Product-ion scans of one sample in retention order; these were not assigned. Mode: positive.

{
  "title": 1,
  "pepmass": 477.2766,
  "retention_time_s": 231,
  "peakList": {"105.0719": 25, "119.0841": 23, "125.9939": 23, "126.0214": 31, "131.0846": 26, "143.0827": 31, "145.1037": 26, "159.1121": 37, "161.1348": 29, "175.1132": 22, "181.0919": 29, "199.1480": 52, "208.0673": 21, "208.1215": 36, "215.1339": 33, "217.1595": 45, "225.1644": 31, "228.1700": 33, "229.1569": 26, "231.1352": 22, "271.0625": 32, "282.2419": 66, "337.2452": 25, "352.2619": 100, "353.2333": 24, "353.2611": 24, "354.3069": 23, "354.3379": 26}
}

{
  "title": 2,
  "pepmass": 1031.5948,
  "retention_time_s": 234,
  "peakList": {"126.0226": 4, "216.1130": 3, "229.1599": 6, "254.1182": 3, "260.0840": 3, "319.2453": 5, "337.2411": 10, "382.2125": 4, "420.2076": 3, "460.2304": 6, "462.2661": 100, "463.2771": 28, "464.1910": 3, "464.2668": 6, "478.2462": 8, "480.2837": 27, "481.2510": 4, "496.1397": 3, "498.2057": 4, "498.2859": 4, "499.2828": 5, "512.2787": 5, "514.2643": 4, "516.2817": 4, "517.3072": 4, "539.2246": 3, "554.2599": 3, "560.2528": 3}
}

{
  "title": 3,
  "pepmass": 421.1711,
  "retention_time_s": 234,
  "peakList": {"114.0660": 5, "121.0994": 10, "129.1038": 11, "176.0704": 15, "181.0876": 5, "183.1067": 5, "197.0721": 6, "217.0970": 7, "244.1053": 5, "258.0982": 5, "272.1021": 5, "285.0934": 9, "285.1302": 5, "287.1518": 8, "303.1071": 25, "304.0825": 6, "305.1592": 5, "307.1145": 5, "331.1383": 100, "332.1371": 12, "344.1514": 6, "345.1331": 6, "357.1511": 5, "377.1844": 6, "393.1329": 6, "403.1560": 11, "419.1602": 5, "421.1725": 82}
}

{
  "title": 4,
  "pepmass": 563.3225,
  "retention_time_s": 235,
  "peakList": {"120.0777": 1, "126.0205": 1, "136.0779": 1, "184.0659": 1, "196.1208": 1, "282.1929": 1, "389.1272": 1, "419.3115": 1, "420.2989": 12, "421.3020": 4, "422.2711": 1, "422.3012": 1, "436.2915": 5, "437.2300": 1, "437.3061": 3, "438.1915": 1, "438.3104": 27, "439.3143": 11, "440.3206": 2, "455.3275": 1, "545.3178": 15, "546.2488": 1, "546.3214": 5, "547.3169": 2, "560.2675": 2, "561.2424": 1, "561.3071": 3, "563.3238": 100}
}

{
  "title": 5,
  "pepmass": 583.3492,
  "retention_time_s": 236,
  "peakList": {"111.0440": 4, "126.0045": 4, "126.0259": 5, "129.1010": 3, "147.0782": 4, "147.1050": 4, "148.0043": 6, "175.1498": 5, "184.0739": 13, "206.0989": 4, "312.1228": 4, "409.2327": 5, "420.2976": 4, "438.2982": 3, "440.3215": 8, "441.3040": 4, "457.3525": 12, "458.3324": 32, "459.3354": 8, "460.2410": 4, "541.2443": 4, "565.2960": 7, "565.3351": 14, "566.3544": 7, "567.3022": 11, "568.3105": 4, "581.3582": 4, "583.3486": 100}
}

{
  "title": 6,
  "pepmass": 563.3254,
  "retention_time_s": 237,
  "peakList": {"126.0199": 5, "148.0032": 11, "159.1180": 8, "162.1015": 5, "178.1103": 7, "181.0851": 6, "184.0763": 9, "189.0714": 6, "196.1127": 8, "244.1334": 5, "255.1255": 5, "302.1026": 5, "353.2362": 5, "420.2916": 12, "421.2962": 6, "436.2950": 11, "437.3250": 17, "438.1997": 5, "438.3094": 100, "439.3194": 38, "440.3152": 6, "516.1739": 5, "545.2792": 5, "545.3226": 14, "546.3289": 4, "560.2639": 11, "561.2700": 12, "563.3259": 74}
}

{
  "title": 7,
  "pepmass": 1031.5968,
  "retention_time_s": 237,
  "peakList": {"126.0205": 12, "199.1501": 3, "208.0643": 4, "309.2432": 2, "337.2245": 7, "337.2524": 12, "355.2594": 10, "356.2554": 4, "450.2668": 3, "460.2553": 4, "462.1561": 3, "462.2660": 63, "463.2702": 22, "464.2765": 5, "478.2317": 3, "478.2638": 4, "480.2760": 100, "481.2772": 25, "482.2734": 8, "496.2404": 5, "497.2609": 4, "498.2922": 11, "499.2807": 5, "512.2727": 3, "514.2852": 4, "515.2569": 3, "518.2440": 3, "538.2656": 3}
}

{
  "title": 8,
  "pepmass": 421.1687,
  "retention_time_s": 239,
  "peakList": {"121.1052": 8, "133.1009": 6, "138.0610": 7, "152.0730": 7, "176.0707": 29, "185.0900": 6, "199.0788": 7, "217.0974": 16, "243.1568": 7, "257.1000": 7, "271.1226": 7, "285.1106": 7, "285.1383": 10, "287.1491": 9, "288.1641": 6, "296.0640": 6, "300.1451": 7, "303.1076": 30, "307.1098": 7, "317.1133": 7, "331.1379": 100, "332.1408": 20, "344.1479": 6, "347.1278": 6, "390.2092": 13, "393.1331": 11, "403.1555": 6, "421.1697": 89}
}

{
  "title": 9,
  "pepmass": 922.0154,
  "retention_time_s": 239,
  "peakList": {"151.0736": 1, "155.0769": 2, "186.1015": 2, "211.1407": 1, "226.1547": 1, "233.1645": 1, "255.0988": 1, "335.2354": 3, "409.1872": 2, "411.2287": 2, "460.2131": 2, "460.2575": 2, "478.2530": 11, "479.2737": 3, "496.2780": 4, "514.2751": 2, "518.2660": 1, "536.2613": 4, "537.2551": 1, "552.2300": 2, "555.2736": 1, "556.2839": 2, "568.1985": 1, "666.8461": 1, "677.9886": 3, "789.9899": 2, "790.9734": 2, "922.0191": 100}
}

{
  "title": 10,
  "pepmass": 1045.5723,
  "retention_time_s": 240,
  "peakList": {"126.0227": 5, "335.2152": 6, "335.2412": 10, "337.2556": 6, "353.2445": 6, "460.2487": 15, "461.2639": 6, "462.2660": 19, "463.2755": 6, "478.1664": 4, "478.2625": 100, "479.2621": 23, "480.2080": 4, "480.2709": 20, "481.2735": 10, "496.1993": 7, "496.2698": 66, "497.2731": 16, "498.2870": 11, "514.2808": 36, "515.2821": 11, "516.2664": 4, "517.2968": 4, "532.2921": 9, "533.2889": 5, "536.2649": 15, "537.2654": 6, "538.2869": 5}
}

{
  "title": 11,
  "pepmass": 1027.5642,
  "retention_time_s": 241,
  "peakList": {"126.0201": 4, "335.2361": 12, "336.2368": 6, "337.2500": 10, "353.2437": 12, "355.2499": 3, "460.2519": 30, "461.2486": 6, "462.2679": 81, "463.2659": 14, "476.2504": 4, "478.2590": 58, "479.2693": 15, "480.2767": 78, "481.2829": 18, "494.2571": 7, "496.1530": 4, "496.2726": 100, "497.2721": 30, "498.2327": 7, "498.2801": 27, "499.2795": 4, "514.2847": 66, "515.2820": 21, "516.2865": 8, "536.2725": 4, "537.2737": 3, "538.2629": 4}
}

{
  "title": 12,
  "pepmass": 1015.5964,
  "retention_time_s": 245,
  "peakList": {"319.2374": 2, "337.2499": 15, "338.2545": 4, "460.2426": 2, "462.2650": 100, "463.2680": 32, "464.2753": 14, "465.2805": 3, "478.2624": 3, "480.2758": 38, "481.2785": 11, "482.2808": 4, "498.2877": 20, "499.2897": 6, "500.2837": 2, "516.2952": 7, "517.2986": 2}
}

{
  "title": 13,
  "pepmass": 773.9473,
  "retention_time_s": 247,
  "peakList": {"126.0211": 15, "337.2515": 20, "339.2671": 6, "355.2651": 7, "356.1933": 5, "356.2686": 5, "379.2965": 6, "462.2653": 100, "463.2685": 24, "464.2813": 88, "465.2809": 24, "466.2942": 6, "478.2628": 6, "480.2740": 78, "481.2825": 27, "482.2783": 18, "483.2804": 5, "498.2876": 31, "499.2947": 10, "500.2176": 7, "504.3132": 43, "505.3216": 9, "518.1661": 5, "518.2065": 6, "520.2752": 11, "521.2756": 8, "522.3218": 14, "538.2774": 5}
}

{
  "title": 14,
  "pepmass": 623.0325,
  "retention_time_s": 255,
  "peakList": {"269.9377": 4, "287.9474": 6, "289.9407": 5, "290.9254": 4, "311.9476": 4, "329.9593": 5, "331.9512": 13, "333.9496": 5, "351.9641": 9, "353.9567": 5, "373.9639": 5, "391.9753": 4, "393.9691": 24, "395.9647": 5, "413.9758": 17, "415.9726": 14, "455.9891": 19, "457.9838": 7, "475.9949": 22, "477.9880": 37, "478.9876": 5, "540.0043": 99, "541.0078": 12, "558.0150": 32, "559.0206": 4, "623.0326": 100}
}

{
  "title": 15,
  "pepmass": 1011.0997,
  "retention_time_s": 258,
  "peakList": {"462.2675": 3, "464.2819": 100, "465.2842": 32, "466.2812": 10, "467.2863": 3, "480.2798": 3, "482.2911": 43, "483.2969": 12, "484.2934": 5, "486.2609": 3, "498.2797": 3, "500.3049": 17, "501.3106": 4, "504.2723": 9, "505.2748": 3, "522.2857": 80, "523.2864": 25, "524.2832": 7, "999.6068": 10, "1000.6067": 5, "1001.6099": 3}
}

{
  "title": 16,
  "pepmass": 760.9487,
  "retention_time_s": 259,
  "peakList": {"148.0040": 4, "201.1636": 2, "339.2716": 4, "462.2678": 3, "464.2802": 100, "465.2845": 28, "466.2853": 11, "482.2903": 16, "483.2975": 4, "486.2629": 23, "487.2670": 6, "504.2075": 4, "504.2754": 26, "505.2809": 7, "506.2780": 3, "522.2841": 53, "523.2888": 15, "524.2893": 5}
}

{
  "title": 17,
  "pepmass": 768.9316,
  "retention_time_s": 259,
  "peakList": {"126.0223": 2, "201.1653": 5, "208.0649": 4, "302.1440": 2, "314.1474": 2, "339.2686": 6, "464.2801": 100, "465.2878": 30, "466.2886": 9, "482.2796": 4, "483.2792": 2, "502.2267": 6, "503.2278": 2, "504.2592": 3, "504.2798": 3, "522.2925": 11, "523.2923": 2}
}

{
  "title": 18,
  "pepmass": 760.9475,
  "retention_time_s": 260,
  "peakList": {"148.0029": 4, "339.2633": 4, "464.2831": 100, "465.2855": 30, "466.2819": 10, "482.2899": 11, "483.2973": 5, "486.2661": 23, "487.2691": 7, "488.2688": 2, "500.3007": 3, "504.2732": 27, "505.2797": 6, "522.2858": 51, "523.2900": 16, "524.2898": 5}
}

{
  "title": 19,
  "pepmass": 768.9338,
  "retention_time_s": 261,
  "peakList": {"126.0229": 2, "201.1625": 3, "208.0662": 2, "215.1837": 3, "339.2661": 5, "464.2826": 100, "465.2827": 30, "466.2858": 10, "482.2961": 7, "483.2877": 4, "486.2748": 4, "502.2325": 7, "504.2651": 3, "520.2361": 2, "522.2812": 11, "523.2939": 2}
}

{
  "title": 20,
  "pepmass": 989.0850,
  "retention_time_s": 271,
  "peakList": {"464.2806": 100, "465.2861": 34, "466.2877": 12, "467.2922": 2, "478.2619": 64, "479.2670": 20, "480.2620": 6, "482.1804": 2, "482.2923": 40, "483.2956": 11, "484.2908": 4, "500.3008": 15, "501.3117": 6}
}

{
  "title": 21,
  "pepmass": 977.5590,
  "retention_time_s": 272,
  "peakList": {"126.0209": 4, "201.1613": 2, "208.0641": 3, "335.2383": 7, "342.1703": 3, "353.2448": 17, "354.2450": 4, "460.2542": 7, "464.2802": 89, "465.2859": 25, "466.2814": 6, "478.2599": 100, "479.2638": 32, "480.2636": 9, "482.2937": 8}
}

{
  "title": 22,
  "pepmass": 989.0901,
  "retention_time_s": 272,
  "peakList": {"430.2932": 2, "464.2814": 100, "465.2819": 30, "466.2863": 9, "467.2971": 3, "478.1493": 3, "478.2607": 56, "479.1976": 2, "479.2660": 16, "480.2628": 6, "481.2625": 2, "482.2917": 37, "483.2286": 2, "483.2978": 10, "484.2998": 3, "500.3028": 13, "501.3111": 5}
}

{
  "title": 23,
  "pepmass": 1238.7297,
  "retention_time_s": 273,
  "peakList": {"412.2755": 8, "430.2883": 15, "431.3041": 5, "448.2967": 9, "449.3159": 5, "464.1995": 9, "464.2803": 100, "465.2830": 37, "466.3121": 43, "467.2854": 9, "467.3219": 18, "468.3242": 4, "478.2634": 22, "479.2654": 8, "482.2931": 80, "483.2990": 26, "484.2947": 10, "500.3023": 42, "501.3101": 15, "502.2963": 6, "522.2678": 6, "965.6196": 14, "966.6311": 12, "967.6260": 5, "999.6011": 44, "1000.6107": 27, "1001.6008": 15, "1002.5963": 4}
}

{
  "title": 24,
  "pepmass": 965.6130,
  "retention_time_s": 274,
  "peakList": {"319.2394": 4, "337.2511": 18, "338.2544": 5, "412.2821": 100, "413.2856": 28, "414.2865": 4, "430.2929": 62, "431.2948": 18, "432.2987": 3, "448.3029": 21, "449.3063": 6, "464.2795": 17, "465.2827": 7, "466.3135": 23, "467.3170": 6, "482.2908": 2}
}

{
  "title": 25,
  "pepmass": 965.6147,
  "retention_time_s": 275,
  "peakList": {"227.1393": 3, "319.2431": 5, "321.2539": 2, "337.1861": 3, "337.2524": 24, "338.2518": 7, "339.2691": 2, "412.2825": 100, "413.2867": 32, "414.2910": 6, "430.2921": 66, "431.2193": 2, "431.2957": 16, "432.3002": 4, "448.3013": 21, "449.3085": 6, "464.2818": 42, "465.2900": 13, "466.2170": 3, "466.3101": 24, "467.3098": 6, "482.2965": 6}
}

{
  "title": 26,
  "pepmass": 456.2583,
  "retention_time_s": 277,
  "peakList": {"104.0727": 2, "142.0848": 3, "149.0243": 100, "150.0266": 6, "160.0958": 8, "167.0323": 4, "178.1092": 28, "179.1126": 2, "196.1184": 14, "326.1000": 3, "326.1273": 3, "344.1335": 4, "456.2649": 9}
}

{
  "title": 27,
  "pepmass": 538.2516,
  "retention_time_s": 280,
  "peakList": {"104.0960": 2, "126.0216": 1, "133.0812": 1, "143.0818": 2, "145.0661": 2, "148.0067": 2, "149.1368": 1, "166.0442": 1, "170.1103": 1, "173.1302": 1, "184.0719": 17, "185.0745": 3, "211.1524": 2, "233.1575": 1, "339.2562": 2, "361.2449": 1, "486.2659": 2, "502.2285": 7, "503.2383": 4, "504.2385": 1, "504.2886": 1, "518.2053": 4, "520.2365": 20, "521.1821": 1, "521.2462": 6, "522.2383": 3, "522.2796": 1, "538.2513": 100}
}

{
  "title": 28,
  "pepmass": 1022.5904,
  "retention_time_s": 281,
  "peakList": {"126.0235": 2, "339.2698": 4, "464.1928": 6, "464.2820": 89, "465.2849": 32, "466.2837": 15, "467.2827": 4, "482.2946": 16, "483.2993": 6, "484.2946": 4, "486.2628": 21, "487.2689": 5, "488.2637": 2, "500.3011": 6, "504.2737": 34, "505.2811": 11, "506.2787": 4, "522.2862": 100, "523.2869": 32, "524.2286": 2, "524.2798": 10, "525.2961": 2, "544.2695": 7, "545.2640": 3, "965.5095": 4, "966.4799": 2, "1022.5915": 2}
}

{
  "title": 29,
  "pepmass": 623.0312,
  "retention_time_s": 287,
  "peakList": {"125.9912": 5, "184.0741": 4, "245.9325": 4, "248.9798": 4, "269.9394": 4, "287.9457": 6, "289.9448": 7, "311.9474": 4, "329.9550": 4, "331.9512": 12, "333.9532": 5, "351.9573": 10, "353.9551": 5, "373.9634": 5, "393.9681": 24, "395.9680": 6, "413.9756": 14, "414.9700": 4, "415.9737": 14, "455.9823": 17, "457.9856": 8, "475.9920": 20, "477.9901": 38, "478.9926": 6, "540.0062": 100, "541.0150": 12, "558.0174": 32, "623.0327": 93}
}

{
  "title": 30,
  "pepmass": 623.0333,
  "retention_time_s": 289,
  "peakList": {"184.0750": 4, "245.9379": 4, "274.9323": 5, "289.9415": 10, "290.9233": 5, "291.9370": 4, "292.9155": 4, "309.9555": 4, "329.9556": 4, "331.9518": 11, "333.9474": 6, "349.9673": 5, "351.9600": 10, "353.9543": 5, "373.9595": 5, "393.9701": 20, "413.9778": 14, "415.9709": 12, "416.9560": 5, "455.9868": 18, "457.9787": 8, "475.9940": 21, "477.9913": 37, "478.9751": 5, "540.0076": 99, "541.0119": 14, "558.0153": 32, "623.0338": 100}
}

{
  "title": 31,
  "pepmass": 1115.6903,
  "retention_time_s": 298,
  "peakList": {"504.3117": 10, "505.3098": 3, "522.3241": 100, "523.3264": 32, "524.3260": 10, "540.3333": 39, "541.3372": 11, "542.3340": 4, "558.3422": 7, "580.3267": 3, "602.3104": 2}
}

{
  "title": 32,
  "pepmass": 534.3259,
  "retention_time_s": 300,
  "peakList": {"104.1075": 12, "124.9967": 4, "145.0979": 3, "147.1181": 2, "159.1142": 3, "161.1315": 4, "175.1477": 2, "184.0730": 100, "185.0775": 6, "199.1449": 3, "201.1704": 2, "213.1633": 2, "255.2126": 2, "315.1628": 2, "365.3176": 4, "383.3258": 7, "421.2408": 2, "463.2821": 18, "464.2863": 6, "500.3111": 2, "518.3250": 4, "520.3411": 2, "534.3235": 3}
}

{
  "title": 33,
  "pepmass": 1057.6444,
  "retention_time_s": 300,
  "peakList": {"184.0706": 6, "463.2838": 4, "464.2827": 16, "465.2876": 4, "466.2826": 4, "502.2990": 16, "503.2678": 4, "503.3027": 7, "504.2530": 4, "504.3154": 10, "505.2957": 4, "506.3140": 4, "520.3028": 20, "521.3135": 11, "522.2133": 4, "522.3224": 100, "523.2291": 3, "523.3246": 39, "524.3231": 15, "538.2591": 4, "538.3115": 5, "538.3486": 6, "539.3071": 5, "540.3333": 25, "541.3342": 10, "542.3424": 5, "544.2684": 4, "558.3353": 4}
}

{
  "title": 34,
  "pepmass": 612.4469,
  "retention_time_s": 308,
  "peakList": {"107.0854": 2, "149.1331": 2, "160.0949": 5, "161.1315": 2, "178.1031": 10, "184.0709": 2, "189.1677": 2, "196.1163": 8, "201.1629": 2, "255.2154": 5, "283.2420": 2, "365.3191": 3, "381.3130": 2, "383.3246": 8, "384.3282": 4, "401.3404": 2, "558.4156": 4, "576.2938": 2, "576.4239": 24, "577.4269": 9, "578.4205": 2, "594.2930": 3, "594.4375": 56, "595.3323": 2, "595.4407": 21, "596.4413": 5, "610.4420": 2, "612.4454": 100}
}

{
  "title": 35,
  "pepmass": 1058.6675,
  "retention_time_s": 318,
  "peakList": {"504.3144": 11, "505.3160": 4, "506.3277": 100, "507.3311": 32, "508.3288": 9, "524.3381": 8, "525.3458": 3}
}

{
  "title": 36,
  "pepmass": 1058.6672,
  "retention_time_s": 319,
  "peakList": {"201.1638": 2, "504.3126": 9, "505.3164": 4, "506.3275": 100, "507.3308": 32, "508.3318": 9, "524.3380": 11, "525.3408": 4}
}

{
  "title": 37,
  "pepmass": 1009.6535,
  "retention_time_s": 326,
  "peakList": {"104.1066": 11, "184.0732": 22, "450.2979": 4, "468.3065": 100, "469.3090": 25, "470.3164": 4, "490.2864": 7}
}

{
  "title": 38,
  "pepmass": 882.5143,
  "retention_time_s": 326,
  "peakList": {"100.1198": 6, "104.1062": 31, "126.0063": 5, "149.0128": 4, "184.0728": 100, "185.0766": 8, "196.1213": 4, "261.1603": 4, "263.1630": 5, "431.2210": 14, "432.2112": 7, "450.2947": 5, "451.3020": 7, "468.3053": 73, "469.3121": 16, "470.3636": 4, "490.2893": 15, "491.2913": 8, "506.2723": 4, "506.3416": 14, "507.3212": 7, "514.2629": 4, "546.3002": 4, "580.2725": 5, "586.3160": 7, "602.2634": 4, "674.1674": 5, "824.4876": 4}
}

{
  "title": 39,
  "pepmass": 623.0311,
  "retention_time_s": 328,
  "peakList": {"184.0727": 10, "204.9739": 8, "269.9349": 6, "289.9360": 7, "290.9294": 5, "291.9413": 5, "311.9452": 5, "331.9518": 13, "333.9469": 5, "351.9607": 9, "353.9538": 10, "393.9678": 24, "395.9680": 8, "413.9723": 16, "415.9757": 15, "416.9675": 6, "455.9898": 22, "457.9821": 11, "475.9931": 22, "477.9874": 41, "478.9906": 7, "539.8856": 5, "540.0062": 100, "540.9968": 11, "558.0175": 39, "559.0100": 6, "598.3126": 10, "623.0331": 96}
}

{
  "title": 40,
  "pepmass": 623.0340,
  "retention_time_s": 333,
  "peakList": {"184.0729": 26, "204.9744": 6, "287.9471": 6, "289.9411": 11, "290.9282": 6, "331.9519": 20, "333.9424": 6, "351.9572": 8, "353.9537": 6, "373.9586": 7, "379.3000": 4, "393.9729": 21, "395.9735": 5, "397.3082": 50, "413.9712": 13, "415.9737": 15, "455.9814": 22, "457.9792": 7, "475.9950": 22, "477.9886": 36, "478.9970": 5, "495.9976": 4, "539.9071": 5, "540.0060": 100, "540.9990": 13, "558.0128": 29, "559.0200": 6, "623.0320": 83}
}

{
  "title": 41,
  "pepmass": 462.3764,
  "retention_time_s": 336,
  "peakList": {"178.1068": 12, "184.0713": 2, "196.1160": 5, "280.2967": 7, "282.3134": 8, "296.2928": 7, "298.3071": 14, "299.3117": 2, "310.3074": 65, "311.3125": 15, "312.3149": 3, "324.3245": 8, "426.3516": 4, "430.3487": 2, "442.3498": 2, "444.3647": 100, "445.3706": 30, "446.3694": 5, "460.3635": 3, "462.3766": 15}
}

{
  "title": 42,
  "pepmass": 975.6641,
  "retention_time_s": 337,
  "peakList": {"104.1067": 15, "184.0724": 60, "185.0738": 4, "186.0748": 2, "311.2528": 5, "337.2751": 4, "444.3670": 5, "457.2325": 8, "458.2334": 2, "460.3704": 3, "462.2603": 2, "462.3678": 5, "468.3129": 2, "476.3115": 7, "477.3180": 3, "482.2417": 3, "482.3105": 8, "483.3168": 3, "486.2762": 2, "494.3235": 100, "495.3264": 24, "496.3188": 3, "506.3334": 2, "516.3005": 17, "517.3129": 6}
}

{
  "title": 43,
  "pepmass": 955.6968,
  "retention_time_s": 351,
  "peakList": {"184.0723": 19, "185.0777": 2, "198.0542": 2, "216.0623": 6, "282.2771": 5, "313.2713": 95, "314.2748": 21, "315.2764": 3, "393.2372": 7, "436.2792": 26, "437.2834": 6, "454.2903": 100, "455.2927": 28, "456.2994": 4, "460.3598": 3, "496.3373": 5, "497.3438": 3}
}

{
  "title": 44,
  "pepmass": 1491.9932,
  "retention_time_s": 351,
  "peakList": {"184.0724": 17, "385.3442": 2, "454.2899": 25, "455.2957": 5, "476.2649": 3, "494.3210": 3, "496.3365": 100, "497.3437": 18, "498.3400": 3, "520.3315": 3, "544.3373": 3, "991.6760": 10, "992.5515": 4, "992.6830": 5}
}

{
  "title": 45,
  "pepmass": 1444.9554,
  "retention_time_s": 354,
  "peakList": {"496.3357": 23, "497.3391": 5, "991.6703": 100, "992.6733": 52, "993.6777": 16, "994.6768": 3}
}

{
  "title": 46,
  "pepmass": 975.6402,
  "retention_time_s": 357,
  "peakList": {"104.1071": 11, "184.0725": 34, "339.2859": 3, "478.3275": 6, "496.3365": 100, "497.3407": 27, "498.3433": 5, "522.3506": 2}
}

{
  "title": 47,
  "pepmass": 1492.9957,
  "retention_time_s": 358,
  "peakList": {"184.0739": 5, "496.3370": 100, "497.3404": 22, "518.3165": 2, "522.3562": 10, "523.3553": 3, "991.6704": 61, "992.6760": 37, "993.6844": 9, "994.6865": 3, "1017.6906": 5, "1018.6902": 2}
}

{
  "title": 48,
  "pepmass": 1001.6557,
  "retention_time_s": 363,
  "peakList": {"104.1070": 13, "184.0726": 27, "482.3581": 13, "483.3627": 3, "504.3427": 5, "522.3528": 100, "523.3561": 27, "524.3572": 5}
}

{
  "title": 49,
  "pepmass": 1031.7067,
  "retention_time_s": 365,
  "peakList": {"104.1072": 16, "184.0725": 39, "185.0755": 2, "496.3373": 4, "504.3459": 5, "510.3524": 24, "511.3575": 8, "518.3208": 3, "522.3525": 100, "523.3563": 27, "524.3584": 5, "544.3386": 3, "1031.7080": 3}
}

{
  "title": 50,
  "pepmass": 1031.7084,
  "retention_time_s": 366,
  "peakList": {"104.1066": 20, "184.0735": 56, "185.0721": 3, "198.0886": 2, "434.3460": 2, "459.2497": 3, "485.2578": 3, "496.3379": 12, "497.3270": 3, "504.3373": 6, "510.3547": 24, "511.3561": 8, "518.3237": 9, "519.3216": 3, "522.2501": 6, "522.3553": 100, "523.3579": 32, "524.3093": 3, "524.3620": 8, "532.3381": 8, "533.3446": 2, "544.3282": 5, "545.3453": 3}
}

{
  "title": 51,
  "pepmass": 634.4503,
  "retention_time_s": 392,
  "peakList": {"104.1051": 4, "121.0657": 20, "125.0017": 5, "133.0839": 25, "135.0807": 6, "147.0796": 6, "149.0936": 10, "163.1131": 8, "165.0913": 16, "177.1109": 10, "184.0411": 7, "184.0719": 100, "185.0782": 4, "191.1060": 7, "209.1183": 9, "221.1319": 5, "247.2044": 49, "248.2085": 12, "264.2719": 6, "273.2227": 8, "289.2199": 4, "291.2301": 47, "292.2274": 11, "319.2284": 5, "335.2588": 5, "617.4286": 5, "632.3613": 5, "634.4576": 3}
}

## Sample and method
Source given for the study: animalia
Mass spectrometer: maXis
Preparation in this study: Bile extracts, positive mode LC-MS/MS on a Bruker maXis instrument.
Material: bile
Method: positive mode LC-MS/MS, maXis
Data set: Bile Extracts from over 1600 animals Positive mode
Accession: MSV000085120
